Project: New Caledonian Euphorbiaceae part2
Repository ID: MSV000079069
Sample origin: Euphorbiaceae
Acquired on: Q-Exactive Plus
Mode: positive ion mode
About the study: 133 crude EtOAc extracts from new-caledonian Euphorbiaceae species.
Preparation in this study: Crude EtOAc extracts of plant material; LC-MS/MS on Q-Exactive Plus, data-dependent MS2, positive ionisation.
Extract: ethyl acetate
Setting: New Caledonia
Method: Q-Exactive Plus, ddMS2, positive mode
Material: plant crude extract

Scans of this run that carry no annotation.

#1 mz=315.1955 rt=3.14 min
(107.0858, 29.8); (119.0858, 28.4); (121.1014, 36.7); (123.0804, 33.9); (165.0910, 34.1); (171.1169, 27.9); (189.1274, 53.1); (199.1116, 30.4); (213.1273, 35.4); (255.1743, 31.5); (269.1892, 33.7); (273.1844, 30.7); (297.1846, 37.9); (315.1949, 100.0)

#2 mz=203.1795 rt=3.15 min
(69.0704, 12.9); (81.0703, 22.2); (84.9601, 53.1); (95.0858, 70.4); (105.0701, 37.5); (107.0858, 29.8); (109.1014, 50.6); (119.0857, 48.1); (121.1012, 23.8); (133.1012, 58.1); (147.1167, 65.6); (161.1324, 37.0); (175.1481, 14.6); (203.1793, 100.0)

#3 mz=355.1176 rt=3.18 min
(81.0704, 2.2); (109.0650, 11.4); (114.0915, 3.7); (122.0363, 2.4); (137.0597, 100.0); (138.0629, 4.6); (231.0649, 10.4); (277.0852, 2.4); (305.0804, 2.2)

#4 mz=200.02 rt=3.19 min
(108.0572, 24.0); (128.0023, 10.1); (128.9509, 3.4); (143.0258, 28.9); (144.0291, 3.2); (145.0230, 7.4); (154.9893, 7.5); (183.9920, 25.6); (184.9955, 3.7); (185.9891, 5.6); (200.0189, 100.0)

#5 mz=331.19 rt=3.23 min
(119.0856, 30.6); (135.0802, 30.6); (161.0966, 11.8); (187.1123, 26.1); (189.0910, 12.3); (201.1272, 13.0); (229.1221, 26.2); (253.1582, 11.9); (271.1691, 14.7); (285.1849, 13.0); (303.1959, 14.9); (313.1792, 31.2); (315.0504, 26.4); (331.1863, 100.0)

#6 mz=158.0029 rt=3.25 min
(55.9351, 23.2); (74.9381, 4.9); (78.9975, 17.7); (90.9481, 4.8); (97.0079, 31.4); (106.9922, 96.6); (107.9506, 4.7); (115.9642, 12.8); (117.9595, 5.5); (125.0026, 100.0); (128.9508, 28.6); (135.9453, 14.8); (146.9612, 7.8); (153.9556, 4.6)

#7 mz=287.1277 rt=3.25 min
(171.1165, 3.4); (181.1012, 17.9); (185.0957, 2.0); (199.0753, 3.8); (209.0959, 100.0); (210.1001, 8.1); (211.0750, 3.3); (227.0702, 3.3); (227.1054, 2.6); (245.0805, 3.8); (251.1063, 88.7); (252.1103, 8.2); (269.1169, 4.2); (287.1274, 98.4)

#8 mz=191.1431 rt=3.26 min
(61.0112, 29.1); (71.0497, 31.7); (105.0701, 41.5); (105.9632, 35.6); (107.0857, 81.6); (109.1014, 79.5); (121.1011, 68.0); (131.0853, 59.7); (133.1010, 63.0); (135.0803, 35.6); (147.1169, 35.4); (150.9507, 38.0); (173.1322, 55.4); (191.1428, 100.0)

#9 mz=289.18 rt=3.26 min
(119.0491, 13.4); (119.0857, 18.8); (121.0648, 11.2); (137.0955, 12.0); (157.1010, 9.7); (161.0958, 9.1); (171.1166, 20.2); (173.0960, 9.1); (175.0750, 28.7); (201.0907, 15.6); (210.0989, 14.3); (243.1745, 10.0); (252.1091, 12.3); (289.1790, 100.0)

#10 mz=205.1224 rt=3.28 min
(69.0340, 19.0); (95.0495, 9.1); (105.0701, 4.6); (109.0288, 6.1); (109.0650, 100.0); (110.0681, 5.1); (119.0856, 4.8); (123.0808, 4.9); (145.1012, 12.0); (147.0802, 6.8); (159.1167, 6.5); (163.1116, 7.3); (187.1120, 6.5); (205.1221, 10.4)

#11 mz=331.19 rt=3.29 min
(81.0704, 11.0); (93.0704, 9.8); (95.0860, 9.3); (109.0649, 9.5); (119.0857, 9.7); (147.0798, 9.7); (159.1170, 8.9); (161.0960, 9.7); (173.0952, 10.4); (187.1124, 11.3); (211.1107, 10.8); (225.1630, 9.9); (313.1792, 26.3); (331.1865, 100.0)

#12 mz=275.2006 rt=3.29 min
(67.0548, 25.8); (81.0703, 39.5); (91.0546, 41.1); (93.0703, 32.9); (95.0859, 38.3); (105.0702, 74.4); (107.0859, 28.1); (119.0857, 72.1); (131.0853, 29.3); (133.1012, 93.5); (145.1010, 28.7); (147.1167, 69.4); (159.1168, 23.7); (275.2001, 100.0)

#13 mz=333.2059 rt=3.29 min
(95.0859, 52.4); (107.0859, 52.3); (125.0962, 47.7); (133.1010, 51.8); (145.1010, 66.7); (185.1327, 56.7); (189.0908, 56.7); (191.1072, 50.0); (213.1278, 49.7); (231.1379, 60.3); (269.1534, 73.7); (297.1856, 79.0); (315.1950, 93.2); (333.2050, 100.0)

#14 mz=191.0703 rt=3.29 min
(83.0133, 12.8); (95.0860, 11.5); (107.0857, 17.1); (109.1015, 8.0); (117.0701, 13.1); (121.1011, 10.8); (131.0856, 9.1); (133.1014, 10.0); (135.0804, 59.4); (135.1168, 8.4); (145.0648, 14.3); (163.0752, 100.0); (173.1323, 15.3); (191.0702, 44.4)

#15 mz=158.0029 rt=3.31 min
(55.9351, 23.9); (72.9377, 3.9); (74.9380, 4.4); (78.9975, 20.4); (90.9480, 4.8); (97.0079, 31.2); (106.9922, 100.0); (107.9506, 4.1); (115.9642, 11.6); (117.9595, 5.7); (125.0026, 99.3); (128.9508, 28.4); (135.9453, 13.6); (146.9612, 7.9)

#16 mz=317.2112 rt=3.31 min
(69.0705, 40.3); (107.0857, 42.4); (133.1012, 31.4); (159.1166, 27.2); (171.1167, 30.2); (173.1322, 79.8); (175.1116, 29.0); (189.1273, 33.9); (197.1324, 32.9); (201.1273, 100.0); (215.1428, 28.5); (257.1892, 33.1); (299.1991, 33.4); (317.2107, 70.6)

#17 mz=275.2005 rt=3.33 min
(67.0548, 31.2); (69.0705, 28.7); (79.0547, 28.7); (81.0703, 44.5); (91.0546, 49.1); (93.0702, 38.8); (95.0858, 35.6); (105.0701, 80.3); (107.0857, 44.7); (119.0856, 70.6); (133.1012, 100.0); (145.1011, 29.7); (147.1168, 66.4); (275.2003, 75.1)

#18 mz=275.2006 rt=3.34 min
(67.0548, 28.6); (81.0704, 46.7); (91.0546, 44.5); (93.0703, 37.4); (95.0859, 31.9); (105.0702, 69.5); (107.0858, 36.2); (119.0857, 68.2); (131.0855, 24.0); (133.1012, 98.2); (145.1011, 34.2); (147.1168, 69.0); (159.1167, 23.6); (275.2002, 100.0)

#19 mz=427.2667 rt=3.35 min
(109.0647, 2.1); (114.0914, 8.4); (121.0284, 4.8); (142.8261, 2.0); (162.0923, 2.3); (256.1362, 2.2); (427.2662, 100.0)

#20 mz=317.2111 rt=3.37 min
(55.0549, 37.7); (95.0859, 27.9); (97.1015, 35.8); (107.0857, 26.0); (183.1167, 34.4); (197.1324, 57.7); (198.1853, 34.1); (211.1118, 24.2); (215.1427, 100.0); (217.1221, 53.9); (229.1222, 26.8); (239.1792, 67.2); (253.1948, 25.7); (299.1999, 33.2)

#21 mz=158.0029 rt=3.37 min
(55.9351, 22.6); (72.9377, 3.9); (74.9381, 4.9); (78.9975, 19.3); (90.9481, 4.6); (97.0079, 31.2); (106.9922, 96.6); (115.9643, 10.8); (117.9596, 5.2); (125.0026, 100.0); (128.9508, 28.2); (135.9453, 14.0); (146.9612, 7.6); (153.9558, 4.2)

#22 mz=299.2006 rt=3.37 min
(69.0705, 23.2); (95.0859, 56.2); (97.1017, 26.8); (107.0858, 45.4); (133.1010, 26.0); (157.1012, 29.1); (183.1170, 30.7); (197.1323, 58.2); (215.1429, 78.0); (217.1223, 26.6); (229.1220, 34.1); (253.1947, 39.7); (281.1886, 28.6); (299.2000, 100.0)

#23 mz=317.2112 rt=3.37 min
(55.0550, 36.4); (69.0705, 25.9); (95.0859, 31.6); (97.1015, 27.1); (107.0858, 24.8); (157.1009, 25.3); (183.1166, 30.7); (197.1322, 52.7); (198.1855, 26.8); (215.1430, 100.0); (216.1463, 24.2); (217.1220, 52.8); (229.1223, 22.9); (239.1790, 50.9)

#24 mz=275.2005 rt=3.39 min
(69.0704, 34.5); (81.0704, 53.7); (91.0546, 53.9); (93.0702, 50.3); (95.0858, 44.6); (105.0702, 86.6); (107.0857, 43.8); (119.0856, 100.0); (121.1012, 33.9); (133.1011, 83.3); (145.1010, 36.3); (147.1167, 86.2); (159.1167, 35.8); (275.2001, 68.6)

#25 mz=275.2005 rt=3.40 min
(67.0549, 29.5); (81.0704, 45.1); (91.0546, 44.9); (93.0703, 39.1); (95.0859, 39.3); (105.0702, 83.8); (107.0858, 34.4); (119.0857, 88.4); (121.1012, 28.9); (133.1012, 88.9); (145.1011, 33.4); (147.1167, 76.2); (159.1166, 28.7); (275.2001, 100.0)

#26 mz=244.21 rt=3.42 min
(64.9911, 3.3); (81.0702, 2.6); (95.0858, 2.6); (107.0856, 2.2); (121.0284, 11.7); (133.0647, 2.6); (161.0594, 5.9); (166.9952, 2.8); (180.1744, 2.6); (185.0054, 2.3); (189.0543, 34.4); (217.0492, 100.0)

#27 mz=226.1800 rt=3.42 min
(55.0549, 23.1); (67.0548, 21.2); (69.0705, 31.7); (81.0703, 57.1); (83.0860, 74.5); (93.0703, 28.1); (95.0858, 67.0); (97.1014, 46.5); (100.0761, 20.6); (107.0858, 48.8); (121.1012, 42.2); (163.1479, 54.1); (180.1745, 100.0); (226.1803, 28.6)

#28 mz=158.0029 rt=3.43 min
(55.9351, 22.3); (74.9381, 4.3); (78.9975, 20.7); (90.9481, 5.2); (97.0079, 29.4); (106.9922, 100.0); (107.9506, 4.3); (115.9642, 10.4); (117.9596, 5.9); (125.0026, 96.0); (128.9508, 28.3); (135.9452, 13.2); (146.9611, 7.5); (153.9559, 4.0)

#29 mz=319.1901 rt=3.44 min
(69.0705, 46.2); (95.0859, 63.3); (107.0857, 64.0); (119.0858, 50.6); (125.0597, 54.7); (133.1012, 49.5); (145.1014, 65.5); (157.1009, 66.9); (159.1167, 59.4); (171.1172, 49.6); (185.1325, 70.1); (187.1124, 46.5); (301.1797, 100.0); (319.1892, 49.2)

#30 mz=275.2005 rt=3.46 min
(67.0548, 26.6); (81.0703, 44.2); (91.0546, 50.4); (93.0703, 37.7); (95.0858, 43.1); (105.0701, 83.6); (107.0858, 37.8); (109.1016, 23.8); (119.0856, 80.0); (121.1014, 25.2); (133.1012, 97.0); (145.1012, 32.9); (147.1167, 100.0); (275.2002, 81.7)

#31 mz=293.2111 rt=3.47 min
(63.9158, 84.5); (67.0549, 50.3); (69.0704, 42.6); (71.0498, 48.0); (81.0703, 100.0); (91.0546, 48.7); (93.0704, 54.1); (95.0861, 66.4); (105.0704, 60.5); (107.0856, 54.3); (119.0857, 66.7); (123.0805, 40.4); (145.1014, 46.5); (275.2011, 53.1)

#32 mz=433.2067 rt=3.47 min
(55.0549, 6.6); (73.0290, 1.6); (83.0496, 10.4); (83.0861, 2.7); (101.0600, 3.4); (111.0443, 23.6); (113.0601, 2.7); (127.0754, 6.7); (129.0546, 3.6); (137.0593, 1.7); (155.0701, 100.0); (156.0735, 4.2); (173.0807, 20.9); (217.1069, 8.1)

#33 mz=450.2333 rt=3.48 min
(55.0549, 3.2); (83.0497, 2.5); (83.0859, 2.8); (101.0601, 2.3); (111.0442, 12.7); (127.0755, 2.7); (129.0545, 2.3); (155.0701, 100.0); (156.0733, 5.6); (173.0807, 24.9); (199.0963, 2.1); (217.1068, 15.7); (389.1799, 2.8); (433.2063, 4.8)

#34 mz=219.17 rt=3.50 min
(81.0704, 2.1); (109.1014, 2.5); (121.0286, 9.2); (131.0857, 2.0); (134.9561, 3.2); (145.1012, 3.3); (150.9511, 2.4); (159.0066, 2.2); (159.1166, 3.3); (161.0598, 6.5); (189.0546, 100.0); (190.0581, 10.5); (201.1637, 4.0); (219.1740, 7.7)

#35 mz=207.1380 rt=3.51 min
(85.0653, 19.9); (97.0651, 27.9); (109.0650, 100.0); (111.0807, 81.9); (121.1013, 22.3); (123.0805, 26.5); (147.1168, 53.2); (149.0961, 32.2); (151.0752, 47.4); (165.1274, 28.5); (171.1167, 24.0); (184.9692, 44.8); (189.1273, 47.8); (207.1376, 53.2)

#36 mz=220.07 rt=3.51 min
(105.0701, 1.2); (121.0285, 10.5); (122.0319, 1.2); (133.0646, 1.8); (134.9561, 1.8); (139.0389, 1.7); (149.0236, 1.1); (150.9511, 1.3); (161.0597, 6.2); (189.0545, 100.0); (190.0578, 20.1); (193.0857, 14.3); (204.0417, 1.6); (220.0683, 26.8)

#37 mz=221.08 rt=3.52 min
(107.0858, 2.6); (122.0319, 3.0); (147.0802, 2.8); (162.0645, 2.8); (165.0913, 3.4); (174.9850, 5.5); (175.0750, 4.6); (178.0630, 3.6); (189.0542, 5.5); (190.0580, 36.7); (191.0599, 6.7); (193.0859, 100.0); (194.0894, 7.3); (221.0795, 19.3)

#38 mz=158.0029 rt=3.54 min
(55.9351, 21.5); (74.9381, 5.2); (78.9975, 20.9); (90.9480, 4.6); (97.0079, 31.6); (106.9921, 98.6); (107.9506, 3.9); (115.9642, 11.8); (117.9596, 5.9); (125.0025, 100.0); (128.9507, 26.0); (135.9452, 14.1); (146.9611, 7.3); (153.9557, 4.2)

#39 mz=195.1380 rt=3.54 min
(67.0548, 54.6); (79.0547, 30.6); (81.0703, 100.0); (91.0546, 31.5); (93.0703, 67.3); (95.0858, 46.8); (107.0857, 33.4); (118.9250, 32.5); (133.1011, 43.9); (135.1168, 61.5); (149.1324, 25.5); (159.1167, 28.0); (166.9953, 26.7); (195.1375, 25.9)

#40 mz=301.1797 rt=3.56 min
(69.0705, 22.9); (93.0702, 30.7); (133.1011, 33.1); (145.1010, 23.9); (161.0960, 44.7); (173.0961, 26.0); (189.0910, 69.2); (203.1065, 100.0); (211.1119, 27.8); (229.1222, 51.7); (241.1586, 28.3); (255.1747, 27.1); (283.1689, 26.1); (301.1793, 27.8)

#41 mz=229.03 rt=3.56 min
(67.0548, 3.6); (91.0546, 3.5); (109.1013, 5.4); (122.0728, 7.4); (150.0678, 5.8); (169.0048, 4.3); (170.0130, 3.8); (195.9922, 16.3); (197.0000, 4.1); (199.0156, 4.4); (212.9949, 3.2); (214.0026, 100.0); (215.0061, 5.7); (229.0261, 58.5)

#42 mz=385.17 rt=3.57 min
(227.0359, 12.8); (229.0520, 31.2); (237.0575, 7.8); (241.0521, 8.3); (243.0315, 14.0); (245.0468, 100.0); (249.0561, 10.1); (255.0683, 8.8); (257.0833, 11.4); (265.0518, 9.7); (267.0674, 62.3); (275.0569, 9.5); (285.0783, 26.0); (349.1456, 24.7)

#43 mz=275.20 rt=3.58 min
(67.0548, 28.6); (81.0704, 63.8); (91.0546, 47.0); (93.0702, 38.8); (95.0859, 36.5); (105.0701, 78.4); (107.0858, 41.8); (119.0857, 78.1); (131.0853, 29.6); (133.1012, 100.0); (145.1010, 31.7); (147.1168, 64.2); (159.1169, 23.3); (275.1998, 81.3)

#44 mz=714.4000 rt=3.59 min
(227.0358, 4.5); (229.0522, 4.2); (245.0471, 56.4); (257.0823, 8.8); (266.0596, 11.3); (267.0397, 4.2); (267.0678, 100.0); (268.0711, 8.6); (284.0703, 8.0); (285.0786, 36.9); (349.1458, 49.3); (351.2147, 4.3); (367.1572, 27.2); (385.1996, 47.3)

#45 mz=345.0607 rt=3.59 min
(211.1117, 1.1); (215.1059, 1.9); (285.0393, 12.8); (286.0450, 1.1); (299.0191, 2.1); (301.0341, 3.2); (312.0261, 2.2); (313.0343, 100.0); (314.0392, 15.2); (315.0140, 11.2); (329.0292, 7.7); (330.0371, 92.2); (331.0402, 7.5); (345.0606, 76.1)

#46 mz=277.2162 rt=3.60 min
(55.0549, 25.2); (67.0548, 52.8); (79.0547, 48.9); (81.0704, 59.6); (93.0703, 100.0); (95.0859, 49.4); (107.0858, 65.1); (109.1015, 30.2); (119.0856, 29.1); (121.1013, 40.9); (133.1011, 24.8); (135.1168, 42.9); (149.1325, 25.8); (277.2159, 61.5)

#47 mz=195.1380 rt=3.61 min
(67.0549, 47.8); (79.0547, 27.4); (81.0704, 100.0); (91.0547, 30.6); (93.0703, 64.7); (95.0858, 40.1); (107.0858, 33.1); (118.9250, 32.4); (133.1012, 44.5); (135.1168, 61.2); (149.1324, 23.5); (159.1168, 24.1); (166.9953, 29.1); (195.1378, 25.4)

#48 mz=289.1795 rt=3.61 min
(81.0703, 9.8); (95.0859, 11.1); (119.0856, 20.2); (121.1013, 10.7); (137.0596, 100.0); (137.0962, 9.9); (171.1162, 10.3); (177.0904, 12.0); (185.0960, 25.9); (189.1271, 40.0); (229.1586, 25.9); (247.1690, 12.9); (271.1688, 23.3); (289.1796, 35.6)

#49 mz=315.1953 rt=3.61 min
(95.0859, 4.6); (157.1013, 6.6); (171.1167, 51.9); (185.1322, 24.6); (195.1166, 10.3); (213.1272, 46.3); (214.1307, 4.5); (227.1794, 4.1); (253.1587, 7.8); (255.1739, 12.1); (269.1892, 5.1); (297.1845, 100.0); (298.1879, 12.6); (315.1945, 5.4)

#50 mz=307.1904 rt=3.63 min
(55.0185, 30.8); (81.0702, 32.5); (91.0544, 29.5); (93.0702, 69.5); (101.0236, 36.8); (105.0701, 70.4); (107.0492, 32.3); (107.0860, 40.5); (111.0804, 51.6); (119.0855, 29.5); (121.0648, 95.9); (139.0753, 100.0); (189.1269, 69.7); (277.2149, 41.5)

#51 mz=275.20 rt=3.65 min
(67.0548, 34.5); (81.0704, 55.9); (91.0546, 46.0); (93.0702, 37.1); (95.0859, 41.4); (105.0701, 74.7); (107.0858, 41.1); (119.0856, 75.7); (131.0856, 28.1); (133.1012, 100.0); (145.1009, 31.4); (147.1168, 61.9); (159.1167, 27.4); (275.2000, 86.4)

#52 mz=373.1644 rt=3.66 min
(129.0700, 9.7); (137.0597, 100.0); (151.0753, 53.9); (157.0650, 24.4); (161.0597, 11.7); (189.0909, 44.7); (221.0602, 18.4); (221.0956, 19.9); (225.0904, 12.8); (253.0852, 21.4); (253.1220, 46.7); (267.1007, 21.9); (285.1117, 29.3); (294.9552, 17.9)

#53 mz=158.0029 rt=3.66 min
(55.9351, 21.3); (74.9380, 5.1); (78.9975, 20.0); (90.9481, 4.8); (97.0079, 30.4); (106.9922, 99.3); (107.9507, 3.9); (115.9642, 12.5); (117.9596, 6.8); (125.0025, 100.0); (128.9507, 26.1); (135.9452, 12.7); (146.9612, 6.5); (153.9558, 4.0)

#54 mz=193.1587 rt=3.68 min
(69.0704, 13.4); (81.0704, 15.5); (93.0702, 48.2); (95.0860, 15.0); (105.0701, 14.7); (107.0858, 47.9); (109.0649, 14.3); (109.1013, 10.5); (119.0858, 25.9); (133.1013, 32.4); (135.1168, 100.0); (137.0962, 11.3); (175.1480, 34.7); (193.1584, 35.7)

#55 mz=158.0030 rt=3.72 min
(55.9351, 20.0); (74.9381, 5.7); (78.9975, 19.1); (90.9481, 3.9); (97.0079, 28.0); (106.9922, 100.0); (107.9507, 4.1); (115.9642, 13.6); (117.9596, 7.6); (125.0026, 89.5); (128.9508, 24.3); (135.9453, 12.8); (146.9612, 6.7); (153.9558, 4.3)

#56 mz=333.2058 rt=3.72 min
(93.0705, 42.6); (105.0705, 40.9); (107.0857, 55.7); (119.0858, 46.7); (131.0854, 43.6); (133.1012, 68.0); (135.0803, 45.4); (145.1011, 48.5); (159.1169, 45.1); (171.1169, 41.3); (173.1319, 46.1); (269.1905, 58.9); (315.1961, 56.5); (333.2042, 100.0)

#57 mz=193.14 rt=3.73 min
(72.0450, 3.9); (91.0545, 1.4); (100.0761, 7.0); (109.0651, 1.5); (119.0493, 100.0); (120.0526, 15.5); (193.1417, 11.4)

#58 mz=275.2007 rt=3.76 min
(81.0704, 42.7); (91.0547, 45.0); (93.0703, 39.4); (95.0858, 48.3); (105.0701, 88.5); (107.0857, 43.4); (109.1014, 33.9); (119.0858, 92.2); (133.1012, 97.9); (147.0807, 49.7); (147.1169, 89.0); (159.1168, 39.6); (229.1588, 37.4); (275.2003, 100.0)

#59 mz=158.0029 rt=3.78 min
(55.9351, 18.8); (74.9381, 5.5); (78.9975, 19.0); (90.9481, 3.9); (97.0079, 30.5); (106.9922, 100.0); (107.9506, 3.7); (115.9642, 15.8); (117.9597, 7.9); (125.0026, 96.5); (128.9508, 23.3); (135.9454, 10.8); (146.9612, 6.3); (153.9558, 3.3)

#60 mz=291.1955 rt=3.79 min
(57.0342, 62.1); (67.0548, 58.6); (79.0546, 47.8); (81.0704, 96.8); (93.0702, 88.4); (95.0859, 50.6); (105.0703, 49.2); (107.0857, 69.9); (109.0650, 80.1); (119.0857, 100.0); (121.1012, 48.3); (131.0855, 59.3); (135.0804, 94.6); (145.1012, 63.9)
